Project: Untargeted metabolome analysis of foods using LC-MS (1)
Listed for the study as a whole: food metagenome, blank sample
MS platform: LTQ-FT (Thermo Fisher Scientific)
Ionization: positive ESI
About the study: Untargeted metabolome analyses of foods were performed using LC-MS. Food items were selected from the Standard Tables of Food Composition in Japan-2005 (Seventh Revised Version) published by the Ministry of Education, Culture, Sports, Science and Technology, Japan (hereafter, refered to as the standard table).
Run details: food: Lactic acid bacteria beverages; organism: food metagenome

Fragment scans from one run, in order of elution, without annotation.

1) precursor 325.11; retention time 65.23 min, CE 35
135.1631   6%
181.0463   8%
193.9941   3%
246.8958   5%
268.1955   99%
269.2369   100%
279.2390   15%
288.8492   26%
302.1707   5%
307.2454   49%

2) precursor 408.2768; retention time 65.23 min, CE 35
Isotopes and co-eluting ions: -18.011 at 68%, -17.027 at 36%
115.1098   16%
169.1466   58%
207.1768   38%
209.1644   56%
245.0343   28%
278.1997   100%
286.9934   54%
318.1664   22%
321.1058   28%
334.3281   35%
337.3859   16%
341.3764   22%
357.4360   89%
359.1898   46%
362.9408   34%
379.9209   32%
391.6610   76%
399.0134   46%

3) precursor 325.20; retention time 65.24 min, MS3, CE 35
109.0611   57%
151.0729   30%
156.7464   30%
175.0736   14%
247.0809   63%
279.1893   46%
297.4026   48%
307.2179   100%

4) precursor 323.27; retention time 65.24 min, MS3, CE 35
144.9749   6%
149.1444   9%
157.2896   5%
158.9733   8%
163.4957   4%
168.9186   20%
170.6481   5%
205.2074   4%
209.2314   18%
235.0952   6%
245.3436   17%
247.3253   43%
253.1982   5%
265.3118   7%
269.3888   11%
287.0578   6%
294.6772   13%
305.2573   100%

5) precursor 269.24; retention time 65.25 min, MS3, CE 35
212.1087   33%
213.1402   100%

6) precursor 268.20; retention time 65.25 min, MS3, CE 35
81.7182   10%
180.2567   6%
212.1594   100%

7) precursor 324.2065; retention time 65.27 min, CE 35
212.1168   4%
268.1295   100%

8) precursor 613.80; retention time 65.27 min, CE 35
287.2445   59%
410.0263   83%
465.5582   100%

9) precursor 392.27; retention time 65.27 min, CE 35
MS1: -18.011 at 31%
123.1124   32%
124.9978   50%
148.9884   91%
150.1394   48%
151.0890   26%
167.0585   53%
183.1520   21%
251.1157   27%
257.9643   19%
261.8828   71%
276.3201   19%
280.0099   53%
294.8070   24%
305.1150   28%
329.3600   20%
343.2531   100%
346.6871   24%
357.2968   62%

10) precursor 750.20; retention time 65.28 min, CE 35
297.0219   100%
329.1042   30%
416.4463   37%
618.3884   72%
659.3471   88%
704.6677   25%
705.7001   27%

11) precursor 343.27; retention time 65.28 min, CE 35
298.1453   3%
307.3251   4%
325.2436   100%

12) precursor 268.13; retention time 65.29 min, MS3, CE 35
212.1033   100%
252.2250   9%

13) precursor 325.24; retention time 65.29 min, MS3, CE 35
94.9960   11%
109.0604   10%
137.0811   25%
149.2561   18%
155.0405   7%
165.0030   18%
183.0599   28%
185.0777   5%
203.2875   6%
225.2549   14%
247.2543   34%
255.4161   7%
267.2238   6%
279.0583   12%
287.2281   9%
289.1963   12%
297.2515   17%
307.2262   100%

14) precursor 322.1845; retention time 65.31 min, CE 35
212.0700   6%
268.1414   100%

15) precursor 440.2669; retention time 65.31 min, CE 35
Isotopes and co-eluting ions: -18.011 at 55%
147.0312   37%
153.0299   5%
159.0869   12%
196.8373   11%
199.1140   18%
223.2351   16%
225.0337   8%
229.9688   7%
243.0808   100%
269.0529   8%
294.9840   8%
364.2595   4%
380.1926   6%
387.1045   18%
409.0118   6%
421.2144   29%
422.4948   24%

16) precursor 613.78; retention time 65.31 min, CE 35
180.0890   100%
347.1337   31%
416.0389   36%
433.2016   63%
452.0441   93%
456.3336   17%
566.9830   17%

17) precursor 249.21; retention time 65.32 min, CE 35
117.0155   15%
172.9075   100%
175.0668   5%
176.1522   6%
184.8757   4%
202.7594   8%
213.2508   5%
221.1540   6%
231.0494   35%

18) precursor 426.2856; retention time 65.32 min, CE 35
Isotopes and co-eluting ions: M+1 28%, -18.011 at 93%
185.2368   29%
213.2191   16%
224.1531   45%
258.3003   14%
262.0370   21%
264.9818   17%
281.0388   56%
284.0366   16%
306.0891   12%
332.2598   23%
354.0000   24%
382.2180   24%
387.4376   13%
402.4405   13%
407.3778   39%
408.3807   100%
409.4973   49%
416.7826   61%

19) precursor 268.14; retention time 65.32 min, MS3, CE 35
212.1380   100%
252.1805   6%

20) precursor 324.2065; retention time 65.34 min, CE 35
268.2646   100%

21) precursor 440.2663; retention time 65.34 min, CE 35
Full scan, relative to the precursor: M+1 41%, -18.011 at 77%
154.8531   14%
195.0163   29%
352.8903   14%
353.9787   14%
391.3153   41%
415.3175   22%
422.2061   100%

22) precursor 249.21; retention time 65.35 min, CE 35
100.8903   8%
113.9491   3%
114.9159   29%
116.8458   13%
132.8416   7%
163.1077   4%
172.1783   8%
172.9627   100%
221.1215   4%
222.9496   3%
231.0473   27%
231.8119   4%

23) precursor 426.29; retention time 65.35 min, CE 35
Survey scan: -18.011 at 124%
181.1696   22%
266.3109   11%
299.1966   18%
305.1464   18%
339.2722   15%
344.0630   24%
366.1799   18%
367.4544   8%
382.0839   9%
406.3998   14%
408.1380   100%
412.4684   7%

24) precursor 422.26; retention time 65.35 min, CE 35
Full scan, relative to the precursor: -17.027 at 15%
175.1350   40%
195.1939   95%
213.2645   47%
237.2830   50%
265.2005   86%
269.2277   22%
279.1965   33%
293.1771   48%
297.0835   83%
332.3336   64%
337.2433   88%
360.2901   26%
364.3956   27%
369.2049   92%
373.4407   32%
386.7545   73%
404.2695   100%
405.0705   39%

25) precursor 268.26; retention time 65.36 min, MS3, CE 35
212.0098   100%
252.2103   4%

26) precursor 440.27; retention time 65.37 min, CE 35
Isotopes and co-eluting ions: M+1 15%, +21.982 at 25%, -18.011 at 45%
181.1282   17%
183.1964   17%
197.1464   29%
279.9543   16%
297.0510   20%
308.3440   23%
340.9496   16%
353.4216   19%
369.3324   45%
370.2812   16%
381.7383   22%
386.3414   31%
387.1918   48%
391.3280   22%
397.3986   21%
404.7979   22%
421.3954   36%
422.4846   100%

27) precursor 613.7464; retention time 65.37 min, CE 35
184.0609   66%
352.1835   31%
451.2774   40%
465.4001   37%
473.4805   27%
581.0393   40%
595.3579   100%

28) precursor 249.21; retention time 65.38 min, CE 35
97.0719   3%
133.0115   6%
148.9783   9%
172.9596   100%
175.0332   13%
220.9069   7%
225.9937   5%
231.0936   25%

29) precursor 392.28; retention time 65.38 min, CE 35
137.0209   65%
149.0187   56%
185.0876   37%
191.0559   40%
194.8604   41%
212.9223   33%
235.1437   26%
260.7294   80%
278.8074   29%
280.0272   36%
325.1690   25%
328.7851   21%
331.3275   42%
343.0698   92%
357.1419   41%
370.4296   47%
374.1858   23%
375.4484   100%

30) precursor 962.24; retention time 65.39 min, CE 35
827.5295   66%
896.7393   83%
913.0764   100%

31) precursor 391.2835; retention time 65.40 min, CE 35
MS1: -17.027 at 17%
153.0402   17%
166.8968   54%
167.9035   22%
181.1905   26%
189.0717   19%
224.0409   9%
234.9344   13%
243.1563   26%
253.0985   13%
257.9894   12%
260.7223   33%
261.9155   34%
280.0490   21%
301.8102   30%
306.0414   10%
318.2786   22%
373.1206   32%
374.2825   100%

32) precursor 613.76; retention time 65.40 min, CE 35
301.2336   100%
315.0401   17%
350.0040   51%
493.3488   14%
508.2726   31%
542.5883   26%

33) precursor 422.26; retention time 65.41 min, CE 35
141.0221   15%
169.0062   33%
205.2133   13%
260.8756   17%
265.2816   18%
285.0187   40%
311.0808   15%
326.1684   18%
337.1893   54%
339.3873   16%
355.1530   58%
360.9536   14%
387.0002   61%
391.1383   45%
401.0867   32%
404.3255   100%
405.1978   82%
407.9937   38%

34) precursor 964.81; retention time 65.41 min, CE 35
308.2214   100%
696.7747   54%

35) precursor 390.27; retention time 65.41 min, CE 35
305.3702   3%
323.2970   5%
327.0335   5%
341.2508   100%
351.0695   3%
355.2028   46%
359.0589   5%
359.7848   3%
372.2020   20%
373.0321   28%

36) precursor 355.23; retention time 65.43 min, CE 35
227.2330   4%
255.1580   5%
295.1725   6%
297.3389   3%
313.8524   19%
331.2390   9%
337.1970   100%

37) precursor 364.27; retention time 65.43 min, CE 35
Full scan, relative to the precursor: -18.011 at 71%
118.9555   13%
185.0220   9%
202.9443   33%
207.0477   16%
245.0550   11%
252.1248   14%
257.0900   9%
265.2559   16%
275.0732   37%
305.2314   10%
310.3159   8%
312.2602   9%
315.0795   43%
317.2288   17%
318.7827   15%
328.9403   54%
346.0603   100%
347.0631   51%

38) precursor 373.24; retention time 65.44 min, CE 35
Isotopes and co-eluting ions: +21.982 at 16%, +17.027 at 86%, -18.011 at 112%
155.0345   15%
249.1129   9%
263.2255   5%
273.2521   11%
277.1472   10%
278.7510   11%
295.1438   6%
299.1697   4%
306.1141   4%
309.6752   42%
314.0833   5%
332.8646   11%
337.1313   29%
340.8460   10%
342.2943   19%
343.0927   7%
355.1233   100%
356.0610   11%

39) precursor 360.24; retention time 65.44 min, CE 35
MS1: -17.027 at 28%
141.0650   6%
157.1298   10%
177.1899   100%
223.0083   14%
234.7826   8%
251.0968   19%
255.0110   8%
259.0400   13%
271.1698   13%
273.9912   21%
293.2109   17%
311.1350   34%
324.3712   33%
325.1001   16%
341.7005   34%
342.6643   45%

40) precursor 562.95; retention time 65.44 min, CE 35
359.6761   22%
373.7301   22%
479.1564   100%
481.5637   96%
482.2783   51%
495.0085   16%
500.9986   18%
513.0137   18%
534.0544   38%

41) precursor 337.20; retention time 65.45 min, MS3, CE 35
109.2830   6%
117.1681   5%
145.1231   13%
159.0760   4%
180.9585   6%
185.1569   10%
187.2520   16%
211.4096   7%
218.2015   7%
225.1098   15%
226.8902   4%
243.1838   6%
261.2123   7%
262.7514   10%
293.2133   40%
301.3418   9%
319.1981   100%

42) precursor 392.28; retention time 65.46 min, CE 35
167.1870   20%
168.0386   100%
196.8540   18%
200.8447   13%
247.1773   23%
260.7781   24%
279.0262   27%
280.1859   27%
305.8149   15%
343.3660   33%
351.0054   17%
355.4172   18%
374.0323   56%
375.1488   19%

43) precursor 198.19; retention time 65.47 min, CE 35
84.9375   92%
127.0867   66%
154.9823   100%
180.0180   73%
184.9852   59%

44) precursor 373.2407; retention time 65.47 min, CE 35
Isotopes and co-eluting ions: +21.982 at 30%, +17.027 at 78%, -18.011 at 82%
172.9217   3%
201.0941   11%
231.2889   9%
233.1541   4%
253.2260   11%
265.3220   10%
279.1161   13%
280.7916   3%
285.7441   10%
327.2092   5%
332.1508   4%
337.2095   23%
355.0762   100%
355.6982   14%

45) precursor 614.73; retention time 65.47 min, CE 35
383.7448   70%
564.1027   95%
578.3290   100%
579.2595   50%
605.3437   89%

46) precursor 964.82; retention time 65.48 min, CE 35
489.4167   39%
742.6608   96%
743.6300   96%
863.3811   56%
887.1982   100%

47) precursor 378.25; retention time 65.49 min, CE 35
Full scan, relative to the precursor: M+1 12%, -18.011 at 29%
151.0744   21%
156.8112   20%
159.1435   17%
183.0089   24%
202.1704   32%
215.0767   19%
221.2108   32%
223.2312   17%
248.0511   38%
273.1516   34%
288.9633   58%
295.0171   26%
327.0162   72%
342.8841   76%
349.7120   21%
360.1117   58%
361.1361   100%
363.4069   34%

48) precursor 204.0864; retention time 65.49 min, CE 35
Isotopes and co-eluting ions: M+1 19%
95.9748   8%
109.9895   4%
113.9832   49%
126.0217   55%
137.9081   32%
143.9779   90%
150.0711   3%
156.0547   22%
157.9527   4%
161.9660   5%
167.9008   100%
186.0144   56%

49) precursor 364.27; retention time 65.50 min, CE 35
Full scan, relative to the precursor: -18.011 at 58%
135.0379   59%
203.0636   64%
265.2539   25%
272.8279   22%
277.1441   53%
279.1659   26%
297.3550   21%
300.8973   17%
305.2111   54%
315.2322   18%
317.9860   20%
319.1660   17%
328.2123   19%
328.9645   44%
330.2010   14%
332.8887   88%
337.9159   73%
346.4127   100%

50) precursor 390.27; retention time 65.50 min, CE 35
287.1830   8%
310.3717   4%
341.3208   100%
355.1029   27%
359.1565   18%
372.2188   23%
373.2255   15%

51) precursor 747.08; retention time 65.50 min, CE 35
221.1033   24%
339.5449   63%
384.6349   28%
713.9233   100%
729.0164   20%

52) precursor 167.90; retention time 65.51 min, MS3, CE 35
109.7192   35%
121.9227   9%
125.9762   14%
127.0536   31%
137.9193   12%
150.1560   100%

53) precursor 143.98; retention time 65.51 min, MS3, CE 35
125.9818   100%

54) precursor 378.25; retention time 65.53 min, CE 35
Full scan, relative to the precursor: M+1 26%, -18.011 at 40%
124.9749   8%
131.0025   9%
133.0013   6%
174.9599   4%
181.0949   12%
264.1255   6%
270.8069   4%
288.2438   9%
289.2148   6%
299.1762   4%
303.9642   6%
316.9423   6%
325.9213   14%
329.2228   19%
347.0331   7%
360.2451   100%
361.0542   43%
370.0017   8%

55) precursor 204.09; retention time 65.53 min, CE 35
84.9845   5%
95.9663   5%
114.0293   57%
125.9666   39%
126.9398   10%
138.0033   24%
143.9842   89%
149.9722   6%
155.9549   21%
162.0005   5%
167.8978   100%
186.0439   45%
186.9055   5%

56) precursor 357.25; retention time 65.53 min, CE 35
269.1271   7%
321.2761   14%
339.2417   100%

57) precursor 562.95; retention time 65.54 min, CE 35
269.3367   25%
301.0031   47%
315.1559   42%
377.2528   42%
419.8693   34%
477.1722   11%
509.0618   26%
513.4059   19%
517.2268   14%
519.9611   16%
526.9473   58%
527.5993   21%
529.3837   34%
543.2148   23%
543.8804   60%
545.0656   100%

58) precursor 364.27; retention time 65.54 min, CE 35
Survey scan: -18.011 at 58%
111.0590   15%
132.9827   6%
139.8484   7%
142.9581   5%
203.0905   42%
263.0837   37%
295.2662   12%
296.8713   5%
299.1840   12%
300.9786   8%
305.0818   7%
310.3514   5%
322.8658   11%
328.9900   80%
335.2202   12%
346.2013   100%
347.3170   71%

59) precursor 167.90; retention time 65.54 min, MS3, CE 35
71.1731   8%
80.0817   7%
83.7925   4%
98.9739   4%
110.0536   64%
122.1180   16%
125.9597   100%
127.1418   10%
137.9317   63%
140.2451   23%
150.0387   59%

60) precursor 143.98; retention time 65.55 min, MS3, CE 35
125.8906   100%

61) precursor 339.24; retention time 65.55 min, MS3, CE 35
149.0247   15%
203.2199   8%
215.9852   6%
221.1622   21%
228.9926   9%
267.0767   6%
297.2708   9%
303.3516   9%
311.4573   9%
321.3254   100%

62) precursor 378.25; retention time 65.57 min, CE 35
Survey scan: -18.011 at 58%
126.9986   8%
129.0843   27%
130.9447   41%
136.8599   8%
178.8998   18%
189.2300   10%
216.9613   16%
257.3138   11%
262.0842   11%
273.1852   11%
285.1020   14%
289.3016   9%
291.2036   16%
317.3202   14%
341.7453   18%
343.1375   57%
360.1071   90%
360.9699   100%

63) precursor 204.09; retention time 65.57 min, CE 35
95.9073   8%
113.9749   41%
126.0330   30%
137.9197   11%
143.9765   100%
144.9729   4%
149.9390   10%
156.0710   19%
168.0481   53%
175.0340   4%
186.0378   43%

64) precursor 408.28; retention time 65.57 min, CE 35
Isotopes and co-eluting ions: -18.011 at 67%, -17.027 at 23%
162.8614   28%
310.7494   21%
323.1098   21%
341.2077   100%
358.9361   21%
363.3090   33%
364.0699   25%
372.4111   21%
390.3423   55%

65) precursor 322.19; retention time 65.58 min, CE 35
132.1234   33%
186.0354   19%
232.1575   60%
234.0889   8%
261.3263   8%
262.1945   12%
278.0477   62%
304.0627   73%
312.9897   100%

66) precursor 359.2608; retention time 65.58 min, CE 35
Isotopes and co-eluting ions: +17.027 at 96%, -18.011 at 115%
127.0423   9%
185.1044   9%
187.1576   17%
217.2715   21%
223.1534   9%
231.0973   11%
243.1713   20%
271.0601   13%
289.2803   35%
294.9502   10%
296.9712   32%
311.0571   24%
313.3138   19%
324.2435   18%
325.1284   32%
328.8857   26%
332.3613   13%
342.9326   100%

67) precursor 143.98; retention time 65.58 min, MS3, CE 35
86.0638   5%
125.9761   100%

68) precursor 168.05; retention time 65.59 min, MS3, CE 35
79.6209   10%
108.9408   7%
109.9451   31%
121.9270   5%
125.9846   100%
137.9548   38%
140.1367   10%
150.0803   39%

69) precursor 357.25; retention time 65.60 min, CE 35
269.2788   4%
308.1401   5%
321.3079   13%
339.2828   100%

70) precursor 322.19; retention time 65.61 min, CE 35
110.8634   9%
215.1586   26%
227.1987   16%
241.9241   9%
243.1716   35%
271.1255   33%
273.0215   33%
276.7005   44%
291.2269   13%
303.9473   100%

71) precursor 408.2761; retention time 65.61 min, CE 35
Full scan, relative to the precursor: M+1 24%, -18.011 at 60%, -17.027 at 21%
157.1365   39%
161.0191   68%
230.0249   45%
265.1156   28%
341.1631   73%
350.3779   11%
372.7612   62%
385.7536   20%
390.3593   100%
391.4769   57%

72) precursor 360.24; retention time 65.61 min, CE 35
149.0323   15%
169.1677   19%
184.9230   19%
221.0968   18%
229.1272   17%
231.1649   15%
236.9928   26%
257.3199   12%
270.1236   19%
292.0538   18%
311.1067   78%
315.9525   25%
324.3290   33%
325.0329   87%
329.0131   47%
341.4113   22%
342.3049   100%
343.1001   47%

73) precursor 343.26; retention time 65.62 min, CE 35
247.0623   3%
325.2122   100%

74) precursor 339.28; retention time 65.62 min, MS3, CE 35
105.9732   6%
163.2090   4%
212.9910   8%
255.2246   4%
261.1946   3%
269.2456   4%
281.4336   12%
293.1805   28%
303.1417   10%
321.2267   100%
